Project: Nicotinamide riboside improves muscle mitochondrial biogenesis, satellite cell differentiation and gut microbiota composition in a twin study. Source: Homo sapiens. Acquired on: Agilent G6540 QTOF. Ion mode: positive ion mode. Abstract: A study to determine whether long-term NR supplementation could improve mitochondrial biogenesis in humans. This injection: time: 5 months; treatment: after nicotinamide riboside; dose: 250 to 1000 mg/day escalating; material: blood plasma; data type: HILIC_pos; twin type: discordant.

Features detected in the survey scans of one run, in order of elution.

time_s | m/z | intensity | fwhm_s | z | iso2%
82 | 136.049 | 9.1e2 | 3 | - | -
83 | 536.403 | 1.8e3 | 2 | - | -
83 | 1085.659 | 1.4e3 | 7 | 1 | -
83 | 534.356 | 8.4e2 | 7 | - | -
83 | 767.521 | 5.8e2 | 3 | - | -
83 | 175.988 | 5.5e2 | 5 | - | -
83 | 1084.667 | 5.2e2 | 2 | - | -
84 | 560.310 | 1.6e3 | 4 | 1 | -
84 | 1055.706 | 7.9e2 | 4 | - | -
84 | 532.338 | 7.8e2 | 2 | - | -
84 | 621.273 | 7.6e2 | 3 | - | -
84 | 1108.632 | 6.9e2 | 2 | - | -
84 | 330.227 | 6.5e2 | 4 | - | -
84 | 682.328 | 2.0e3 | 4 | 1 | -
84 | 1585.015 | 9.5e2 | 3 | 1 | -
84 | 217.015 | 9.0e2 | 7 | - | -
84 | 339.289 | 8.2e2 | 5 | - | -
84 | 1583.000 | 7.6e2 | 4 | - | -
84 | 523.200 | 6.5e2 | 7 | - | -
84 | 1054.691 | 5.9e2 | 4 | - | -
84 | 1052.676 | 5.8e2 | 3 | - | -
85 | 522.038 | 2.3e3 | 3 | - | -
85 | 987.639 | 2.2e3 | 3 | 1 | -
85 | 558.296 | 1.9e3 | 4 | 1 | -
85 | 765.500 | 6.5e2 | 4 | - | -
85 | 619.258 | 6.3e2 | 3 | - | -
85 | 1301.898 | 4.4e2 | 7 | 1 | -
85 | 963.641 | 2.1e3 | 3 | 1 | -
85 | 1556.987 | 7.5e2 | 2 | - | -
85 | 1277.902 | 6.6e2 | 7 | - | -
85 | 1054.634 | 6.1e2 | 2 | 1 | -
85 | 1279.909 | 5.6e2 | 9 | - | -
85 | 1525.009 | 4.2e2 | 3 | - | -
86 | 1080.600 | 1.6e3 | 6 | 1 | 23
86 | 1043.133 | 1.1e3 | 2 | - | -
86 | 337.274 | 1.0e3 | 4 | - | -
86 | 741.504 | 6.7e2 | 3 | - | -
87 | 104.107 | 1.2e3 | 6 | - | -
87 | 1532.987 | 9.1e2 | 4 | 1 | -
87 | 1031.132 | 1.2e3 | 4 | - | -
87 | 1030.127 | 1.0e3 | 5 | - | -
87 | 498.112 | 8.4e2 | 4 | - | -
87 | 782.967 | 6.0e2 | 5 | 2 | -
87 | 671.323 | 4.9e2 | 4 | - | -
87 | 613.418 | 4.3e2 | 4 | - | -
87 | 582.427 | 4.2e2 | 4 | - | -
88 | 142.087 | 2.3e3 | 7 | - | -
88 | 1508.988 | 1.8e3 | 4 | 1 | -
88 | 554.394 | 1.5e3 | 4 | 1 | -
88 | 1253.903 | 6.7e2 | 7 | 1 | -
88 | 1278.295 | 6.4e2 | 4 | 2 | -
88 | 283.235 | 5.4e2 | 4 | - | -
88 | 599.439 | 4.9e2 | 5 | - | -
88 | 670.324 | 4.0e2 | 4 | - | -
88 | 1019.131 | 2.0e3 | 3 | - | -
88 | 770.462 | 1.0e3 | 4 | 2 | -
88 | 1265.792 | 5.4e2 | 4 | 2 | -
88 | 385.272 | 5.1e2 | 5 | - | -
88 | 1035.635 | 4.5e2 | 6 | - | -
89 | 1484.988 | 1.5e3 | 4 | 1 | -
89 | 1044.583 | 1.3e3 | 5 | 1 | 30
89 | 782.461 | 7.1e2 | 5 | - | -
89 | 1035.646 | 6.5e2 | 6 | 1 | -
89 | 262.253 | 5.3e2 | 15 | - | -
90 | 1011.637 | 2.1e3 | 4 | 1 | -
90 | 506.324 | 1.9e3 | 4 | 1 | -
90 | 506.357 | 1.7e3 | 4 | - | -
90 | 595.257 | 1.6e3 | 5 | 1 | -
90 | 999.651 | 7.3e2 | 4 | 1 | -
90 | 540.304 | 6.9e2 | 4 | - | -
90 | 1068.579 | 4.9e2 | 6 | - | -
90 | 477.318 | 4.6e2 | 4 | - | -
90 | 532.280 | 8.6e2 | 4 | - | -
90 | 307.146 | 4.7e2 | 4 | - | -
90 | 257.221 | 4.1e2 | 9 | - | -
91 | 640.318 | 1.6e3 | 4 | 1 | -
91 | 504.306 | 1.1e3 | 4 | - | -
91 | 834.596 | 5.8e2 | 6 | - | -
91 | 702.539 | 5.6e2 | 13 | - | -
91 | 704.577 | 4.9e2 | 13 | - | -
91 | 364.307 | 3.9e2 | 7 | - | -
92 | 504.339 | 1.1e3 | 4 | - | -
92 | 226.180 | 7.4e2 | 6 | - | -
92 | 481.312 | 7.1e2 | 4 | - | -
92 | 476.309 | 5.0e2 | 3 | - | -
92 | 781.555 | 4.5e2 | 13 | - | -
92 | 286.103 | 1.4e3 | 3 | - | -
92 | 574.316 | 8.8e2 | 8 | 1 | -
92 | 243.135 | 8.5e2 | 7 | - | -
92 | 1206.433 | 6.4e2 | 4 | - | -
92 | 157.134 | 5.1e2 | 6 | - | -
92 | 116.070 | 4.9e2 | 6 | - | -
92 | 630.180 | 4.4e2 | 9 | - | -
93 | 273.084 | 1.2e3 | 2 | - | -
93 | 181.083 | 1.2e3 | 4 | - | -
93 | 159.028 | 1.1e3 | 3 | - | -
93 | 154.061 | 9.3e2 | 4 | - | -
93 | 961.623 | 8.5e2 | 4 | 1 | -
93 | 384.772 | 6.4e2 | 7 | - | -
93 | 333.299 | 6.1e2 | 14 | - | -
93 | 1126.506 | 5.1e2 | 4 | 1 | -
93 | 337.143 | 5.1e2 | 5 | - | -
93 | 632.183 | 4.7e2 | 6 | - | -
93 | 601.471 | 4.5e2 | 15 | - | -
93 | 440.276 | 4.2e2 | 4 | - | -
93 | 950.644 | 3.9e2 | 2 | - | -
93 | 949.653 | 9.7e2 | 2 | - | -
93 | 347.313 | 6.8e2 | 9 | - | -
93 | 538.540 | 5.5e2 | 4 | - | -
93 | 475.283 | 5.0e2 | 3 | - | -
93 | 309.297 | 4.9e2 | 4 | - | -
93 | 300.181 | 4.9e2 | 4 | - | -
93 | 381.340 | 4.7e2 | 12 | - | -
93 | 709.098 | 4.6e2 | 4 | - | -
93 | 1204.424 | 4.1e2 | 3 | - | -
94 | 936.612 | 1.3e3 | 3 | 1 | -
94 | 506.264 | 1.2e3 | 5 | 1 | -
94 | 985.621 | 7.7e2 | 4 | 1 | -
94 | 199.129 | 6.4e2 | 10 | - | -
94 | 466.326 | 4.5e2 | 5 | - | -
95 | 243.206 | 6.7e2 | 12 | - | -
95 | 266.108 | 6.4e2 | 3 | - | -
95 | 347.234 | 5.3e2 | 4 | - | -
95 | 122.054 | 5.0e2 | 4 | - | -
95 | 408.330 | 4.4e2 | 4 | - | -
95 | 346.130 | 4.4e2 | 12 | - | -
95 | 500.305 | 8.5e2 | 5 | - | -
95 | 158.104 | 5.1e2 | 4 | - | -
95 | 213.142 | 4.9e2 | 4 | - | -
95 | 299.138 | 4.2e2 | 5 | - | -
95 | 440.384 | 4.0e2 | 9 | - | -
95 | 200.165 | 3.9e2 | 5 | - | -
96 | 1017.616 | 7.3e2 | 3 | - | -
96 | 136.050 | 5.6e2 | 21 | - | -
96 | 229.199 | 5.1e2 | 11 | - | -
96 | 631.178 | 5.0e2 | 7 | - | -
96 | 538.257 | 4.5e2 | 3 | - | -
96 | 586.269 | 3.9e2 | 2 | - | -
96 | 522.285 | 1.0e3 | 4 | 1 | -
96 | 540.366 | 8.2e2 | 6 | - | -
96 | 213.197 | 5.8e2 | 9 | - | -
97 | 585.473 | 5.2e2 | 30 | - | -
97 | 746.557 | 4.9e2 | 8 | - | -
98 | 312.158 | 6.6e2 | 21 | - | -
98 | 364.142 | 5.5e2 | 15 | - | -
98 | 59.072 | 5.2e2 | 5 | - | -
98 | 316.323 | 3.9e2 | 4 | - | -
98 | 359.121 | 3.9e2 | 7 | - | -
99 | 112.051 | 2.4e3 | 3 | - | -
99 | 454.329 | 1.5e3 | 4 | - | -
99 | 585.226 | 9.0e2 | 9 | - | -
99 | 279.132 | 5.4e2 | 3 | - | -
99 | 586.237 | 4.2e2 | 3 | - | -
99 | 169.132 | 3.9e2 | 6 | - | -
99 | 665.459 | 4.5e2 | 13 | - | -
100 | 466.330 | 2.2e3 | 6 | 1 | -
100 | 308.295 | 1.9e3 | 58 | - | -
100 | 339.344 | 1.4e3 | 5 | - | -
100 | 227.172 | 1.2e3 | 4 | - | -
101 | 488.308 | 5.9e2 | 4 | - | -
101 | 454.375 | 4.1e2 | 6 | - | -
101 | 143.118 | 1.9e3 | 4 | - | -
101 | 777.693 | 7.0e2 | 4 | - | -
101 | 336.319 | 6.9e2 | 6 | - | -
101 | 347.316 | 5.0e2 | 13 | - | -
101 | 193.145 | 4.7e2 | 7 | - | -
102 | 409.371 | 8.0e2 | 58 | - | -
102 | 593.329 | 4.9e2 | 4 | - | -
102 | 465.310 | 4.8e2 | 5 | - | -
103 | 302.196 | 2.2e3 | 3 | - | -
103 | 664.457 | 1.2e3 | 65 | - | -
103 | 428.384 | 6.6e2 | 10 | - | -
103 | 203.064 | 6.5e2 | 4 | - | -
103 | 378.322 | 5.9e2 | 16 | - | -
103 | 440.278 | 1.9e3 | 5 | 1 | -
103 | 351.329 | 7.7e2 | 16 | - | -
103 | 131.118 | 7.7e2 | 9 | - | -
103 | 173.081 | 7.4e2 | 2 | - | -
103 | 543.330 | 6.8e2 | 3 | - | -
103 | 234.041 | 6.2e2 | 4 | - | -
103 | 485.358 | 5.1e2 | 4 | - | -
103 | 498.400 | 4.6e2 | 8 | - | -
103 | 440.382 | 4.4e2 | 9 | - | -
103 | 356.190 | 4.0e2 | 9 | - | -
104 | 243.185 | 1.3e3 | 4 | - | -
104 | 337.142 | 1.2e3 | 6 | - | -
104 | 246.169 | 9.2e2 | 2 | - | -
104 | 226.179 | 8.1e2 | 20 | - | -
104 | 114.089 | 8.0e2 | 6 | - | -
104 | 299.160 | 5.1e2 | 7 | - | -
104 | 251.185 | 4.8e2 | 17 | - | -
104 | 548.275 | 1.2e3 | 4 | - | -
104 | 154.072 | 8.0e2 | 4 | - | -
104 | 245.149 | 6.9e2 | 5 | - | -
104 | 210.161 | 5.9e2 | 7 | - | -
105 | 122.054 | 8.7e2 | 10 | - | -
105 | 242.221 | 5.3e2 | 21 | - | -
106 | 524.273 | 1.1e3 | 5 | - | -
106 | 312.153 | 6.7e2 | 9 | - | -
106 | 201.158 | 5.7e2 | 4 | - | -
106 | 325.203 | 5.5e2 | 5 | - | -
106 | 283.139 | 4.8e2 | 4 | - | -
106 | 171.149 | 4.8e2 | 35 | - | -
106 | 196.145 | 4.2e2 | 13 | - | -
106 | 515.411 | 4.0e2 | 12 | - | -
106 | 524.277 | 1.0e3 | 5 | - | -
106 | 289.293 | 5.8e2 | 21 | - | -
106 | 282.280 | 5.5e2 | 19 | - | -
106 | 540.246 | 4.8e2 | 4 | - | -
106 | 309.297 | 4.2e2 | 26 | - | -
107 | 221.094 | 6.5e2 | 3 | - | -
107 | 460.281 | 6.3e2 | 6 | - | -
107 | 382.377 | 5.7e2 | 9 | - | -
107 | 195.185 | 5.3e2 | 15 | - | -
107 | 133.075 | 5.0e2 | 15 | - | -
107 | 462.260 | 4.6e2 | 7 | - | -
107 | 392.339 | 3.9e2 | 6 | - | -
107 | 166.073 | 1.4e3 | 5 | - | -
107 | 115.086 | 4.9e2 | 4 | - | -
107 | 454.372 | 4.1e2 | 10 | - | -
108 | 344.227 | 5.0e2 | 16 | - | -
108 | 346.131 | 4.4e2 | 7 | - | -
109 | 428.337 | 1.0e3 | 11 | - | -
109 | 266.111 | 9.7e2 | 4 | - | -
109 | 176.103 | 7.9e2 | 4 | - | -
109 | 339.291 | 4.2e2 | 2 | - | -
109 | 522.268 | 4.1e2 | 4 | - | -
109 | 169.133 | 3.8e2 | 6 | - | -
109 | 629.503 | 3.8e2 | 12 | - | -
110 | 468.389 | 2.3e3 | 101 | - | -
110 | 134.117 | 1.1e3 | 4 | - | -
110 | 322.286 | 7.1e2 | 20 | - | -
110 | 279.169 | 7.1e2 | 6 | - | -
110 | 708.496 | 5.5e2 | 29 | - | -
110 | 226.083 | 2.2e3 | 4 | - | -
110 | 199.129 | 9.2e2 | 18 | - | -
110 | 385.346 | 6.7e2 | 5 | - | -
110 | 333.300 | 6.6e2 | 14 | - | -
110 | 109.076 | 6.4e2 | 7 | - | -
110 | 288.229 | 6.3e2 | 9 | - | -
110 | 119.088 | 4.0e2 | 20 | - | -
111 | 612.320 | 8.3e2 | 4 | - | -
111 | 243.203 | 4.2e2 | 6 | - | -
111 | 112.050 | 3.9e2 | 9 | - | -
112 | 710.206 | 4.9e2 | 40 | - | -
112 | 372.346 | 4.8e2 | 5 | - | -
112 | 111.054 | 4.8e2 | 6 | - | -
112 | 234.096 | 4.5e2 | 17 | - | -
112 | 334.305 | 4.1e2 | 17 | - | -
112 | 227.174 | 1.2e3 | 7 | - | -
112 | 337.275 | 9.1e2 | 6 | - | -
112 | 372.273 | 6.1e2 | 17 | - | -
112 | 707.492 | 5.9e2 | 20 | - | -
112 | 688.518 | 5.7e2 | 16 | - | -
112 | 568.335 | 4.3e2 | 13 | - | -
113 | 538.350 | 1.1e3 | 12 | 1 | -
113 | 260.069 | 9.9e2 | 2 | - | -
113 | 391.284 | 7.0e2 | 25 | - | -
113 | 351.331 | 6.8e2 | 11 | - | -
113 | 516.246 | 4.8e2 | 3 | - | -
114 | 210.159 | 6.4e2 | 10 | - | -
114 | 333.302 | 6.1e2 | 4 | - | -
114 | 679.511 | 5.3e2 | 15 | - | -
114 | 417.240 | 5.2e2 | 7 | - | -
114 | 136.049 | 4.4e2 | 4 | - | -
114 | 538.539 | 4.1e2 | 16 | - | -
114 | 810.600 | 4.0e2 | 9 | - | -
114 | 484.382 | 3.9e2 | 7 | - | -
114 | 199.083 | 2.2e3 | 4 | - | -
114 | 565.567 | 7.8e2 | 10 | - | -
114 | 181.131 | 6.5e2 | 6 | - | -
114 | 155.119 | 4.8e2 | 10 | - | -
114 | 251.183 | 4.4e2 | 9 | - | -
115 | 100.050 | 9.7e2 | 3 | - | -
115 | 139.050 | 8.1e2 | 4 | - | -
115 | 181.072 | 7.5e2 | 4 | - | -
115 | 429.339 | 3.9e2 | 10 | - | -
115 | 496.420 | 2.2e3 | 95 | - | -
115 | 476.275 | 1.4e3 | 4 | - | -
115 | 337.143 | 1.2e3 | 16 | - | -
115 | 312.325 | 1.0e3 | 13 | - | -
115 | 381.339 | 7.3e2 | 6 | - | -
115 | 142.097 | 5.3e2 | 32 | - | -
115 | 547.396 | 4.1e2 | 6 | - | -
116 | 626.302 | 1.7e3 | 4 | 1 | -
116 | 172.097 | 6.8e2 | 7 | - | -
116 | 243.183 | 4.9e2 | 5 | - | -
116 | 346.133 | 3.9e2 | 9 | - | -
117 | 364.341 | 1.7e3 | 104 | - | -
117 | 537.535 | 1.2e3 | 48 | 1 | -
117 | 536.334 | 7.6e2 | 7 | - | -
117 | 391.340 | 6.6e2 | 7 | - | -
117 | 277.200 | 5.7e2 | 7 | - | -
117 | 300.201 | 4.5e2 | 10 | - | -
117 | 208.169 | 4.4e2 | 5 | - | -
117 | 530.322 | 7.9e2 | 6 | - | -
117 | 477.279 | 6.4e2 | 3 | - | -
117 | 213.140 | 5.4e2 | 6 | - | -
117 | 162.127 | 5.3e2 | 28 | - | -
117 | 542.427 | 4.8e2 | 9 | - | -
117 | 314.162 | 4.5e2 | 4 | - | -
117 | 528.412 | 3.8e2 | 5 | - | -
118 | 244.191 | 1.3e3 | 46 | - | -
118 | 313.155 | 1.1e3 | 4 | - | -
118 | 310.165 | 1.1e3 | 4 | - | -
118 | 570.256 | 9.9e2 | 4 | - | -
118 | 285.298 | 9.7e2 | 9 | - | -
118 | 615.179 | 7.5e2 | 4 | 1 | -
118 | 508.335 | 3.8e2 | 6 | - | -
118 | 1051.575 | 2.2e3 | 3 | 1 | 28
118 | 564.249 | 1.8e3 | 4 | - | -
118 | 112.039 | 1.4e3 | 4 | - | -
118 | 192.106 | 1.2e3 | 5 | - | -
118 | 243.288 | 9.8e2 | 21 | - | -
118 | 157.133 | 5.9e2 | 32 | - | -
118 | 498.400 | 5.8e2 | 7 | - | -
118 | 508.343 | 5.1e2 | 4 | - | -
118 | 340.349 | 4.1e2 | 4 | - | -
118 | 566.251 | 3.9e2 | 4 | - | -
118 | 141.101 | 3.9e2 | 10 | - | -
119 | 235.120 | 1.3e3 | 4 | - | -
119 | 276.196 | 1.3e3 | 15 | - | -
119 | 336.317 | 9.7e2 | 15 | - | -
119 | 546.254 | 9.0e2 | 7 | 1 | -
119 | 1073.555 | 7.8e2 | 4 | 1 | -
119 | 245.194 | 5.6e2 | 8 | - | -
119 | 111.091 | 5.0e2 | 15 | - | -
119 | 290.284 | 4.2e2 | 16 | - | -
120 | 206.117 | 9.3e2 | 7 | - | -
120 | 174.124 | 8.8e2 | 4 | - | -
120 | 484.403 | 5.4e2 | 7 | - | -
120 | 195.148 | 4.8e2 | 11 | - | -
120 | 184.073 | 4.3e2 | 7 | - | -
120 | 150.127 | 3.9e2 | 5 | - | -
120 | 1027.576 | 2.3e3 | 4 | 1 | -
120 | 663.453 | 2.2e3 | 65 | - | -
120 | 384.347 | 1.6e3 | 29 | - | -
120 | 550.286 | 1.2e3 | 7 | - | -
120 | 1049.558 | 8.2e2 | 4 | 1 | -
120 | 218.077 | 6.5e2 | 5 | - | -
120 | 565.253 | 6.4e2 | 4 | - | -
120 | 1025.554 | 6.2e2 | 6 | 1 | -
120 | 398.372 | 5.0e2 | 24 | - | -
120 | 591.181 | 4.5e2 | 4 | - | -
121 | 352.166 | 2.4e3 | 4 | 1 | -
121 | 176.104 | 2.2e3 | 4 | - | -
121 | 1003.577 | 1.8e3 | 4 | 1 | -
121 | 210.161 | 7.9e2 | 6 | - | -
121 | 226.182 | 7.8e2 | 6 | - | -
121 | 601.208 | 6.2e2 | 3 | - | -
121 | 169.133 | 4.8e2 | 12 | - | -
121 | 237.232 | 4.8e2 | 10 | - | -
121 | 146.104 | 4.6e2 | 4 | - | -
121 | 540.248 | 1.4e3 | 5 | 1 | -
121 | 272.232 | 5.4e2 | 14 | - | -
121 | 381.342 | 5.4e2 | 7 | - | -
121 | 484.284 | 4.2e2 | 2 | - | -
122 | 227.174 | 1.3e3 | 23 | - | -
122 | 454.376 | 6.0e2 | 9 | - | -
123 | 534.315 | 2.1e3 | 7 | 1 | -
123 | 243.135 | 1.5e3 | 6 | 1 | -
123 | 385.349 | 5.1e2 | 45 | - | -
123 | 369.350 | 5.0e2 | 5 | - | -
123 | 386.125 | 4.9e2 | 8 | - | -
123 | 184.141 | 4.5e2 | 5 | - | -
123 | 983.606 | 1.1e3 | 5 | 1 | -
123 | 128.072 | 5.8e2 | 4 | - | -
123 | 199.181 | 4.6e2 | 14 | - | -
123 | 288.227 | 3.9e2 | 5 | - | -
124 | 186.113 | 1.3e3 | 3 | - | -
124 | 985.622 | 5.1e2 | 4 | - | -
124 | 408.331 | 4.8e2 | 5 | - | -
124 | 140.074 | 4.0e2 | 3 | - | -
125 | 981.589 | 1.3e3 | 4 | 1 | -
125 | 961.621 | 1.3e3 | 4 | 1 | -
125 | 347.314 | 5.8e2 | 3 | - | -
125 | 134.117 | 5.2e2 | 6 | - | -
125 | 180.102 | 5.1e2 | 4 | - | -
125 | 520.279 | 4.5e2 | 6 | - | -
125 | 522.257 | 2.1e3 | 8 | 1 | -
125 | 112.050 | 1.8e3 | 3 | - | -
125 | 959.608 | 1.6e3 | 5 | 1 | -
125 | 518.264 | 1.3e3 | 5 | - | -
125 | 301.139 | 1.1e3 | 4 | - | -
125 | 243.207 | 6.7e2 | 16 | - | -
125 | 153.138 | 5.3e2 | 23 | - | -
125 | 679.510 | 5.1e2 | 26 | - | -
126 | 551.210 | 1.9e3 | 4 | 1 | -
126 | 378.177 | 1.2e3 | 4 | - | -
126 | 193.142 | 5.6e2 | 8 | - | -
126 | 148.042 | 5.3e2 | 7 | - | -
126 | 569.198 | 4.4e2 | 6 | - | -
126 | 336.312 | 9.0e2 | 6 | - | -
126 | 248.093 | 8.1e2 | 5 | - | -
126 | 129.065 | 4.7e2 | 4 | - | -
126 | 123.055 | 4.0e2 | 4 | - | -
127 | 126.066 | 1.7e3 | 3 | - | -
127 | 497.423 | 9.4e2 | 34 | - | -
127 | 90.935 | 5.8e2 | 17 | - | -
127 | 316.321 | 5.3e2 | 30 | - | -
